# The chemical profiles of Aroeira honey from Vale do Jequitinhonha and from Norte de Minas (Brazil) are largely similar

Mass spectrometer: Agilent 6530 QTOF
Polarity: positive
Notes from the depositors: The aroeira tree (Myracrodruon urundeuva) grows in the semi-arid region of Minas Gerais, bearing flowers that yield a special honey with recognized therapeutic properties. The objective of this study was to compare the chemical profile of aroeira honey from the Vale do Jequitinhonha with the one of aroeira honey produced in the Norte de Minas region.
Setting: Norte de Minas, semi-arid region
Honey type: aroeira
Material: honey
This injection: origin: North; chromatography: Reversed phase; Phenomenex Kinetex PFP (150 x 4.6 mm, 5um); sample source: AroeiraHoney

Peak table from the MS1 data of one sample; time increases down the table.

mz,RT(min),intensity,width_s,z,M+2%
223.092,11.50,1.0e3,3,-,-
348.123,11.51,2.0e3,15,-,-
365.103,11.51,1.6e3,4,-,-
374.147,11.51,1.5e3,5,-,-
273.098,11.51,1.3e3,4,-,-
268.060,11.51,1.2e3,7,-,-
133.062,11.51,1.1e3,10,-,-
270.087,11.52,2.5e3,4,-,-
172.037,11.52,2.0e3,10,-,-
163.072,11.52,1.8e3,10,-,-
283.142,11.53,4.5e3,4,1,-
261.128,11.53,1.2e3,7,-,-
261.040,11.53,1.0e3,10,-,-
243.120,11.53,1.0e3,4,-,-
257.133,11.54,2.3e3,3,-,-
136.074,11.54,2.2e3,5,-,-
348.084,11.54,1.9e3,22,-,-
167.106,11.54,1.1e3,7,-,-
195.100,11.54,1.0e3,5,-,-
179.068,11.54,1.5e3,4,-,-
120.079,11.54,1.4e3,30,-,-
410.172,11.54,1.3e3,4,-,-
139.109,11.54,9.8e2,5,-,-
384.202,11.55,3.6e3,5,2,-
245.075,11.55,2.6e3,3,-,-
235.089,11.55,2.3e3,7,-,-
308.085,11.55,1.6e3,4,-,-
279.157,11.55,1.5e3,46,-,-
147.042,11.55,1.1e3,2,-,-
217.104,11.55,1.0e3,12,-,-
302.190,11.55,9.9e2,4,-,-
315.149,11.56,4.4e3,5,-,-
267.116,11.56,4.4e3,10,-,-
268.130,11.56,4.1e3,5,-,-
331.104,11.56,4.1e3,5,1,-
329.169,11.56,3.4e3,13,-,-
171.146,11.56,2.7e3,6,-,-
297.238,11.56,2.5e3,39,-,-
377.147,11.56,1.9e3,4,-,-
269.134,11.56,1.4e3,4,-,-
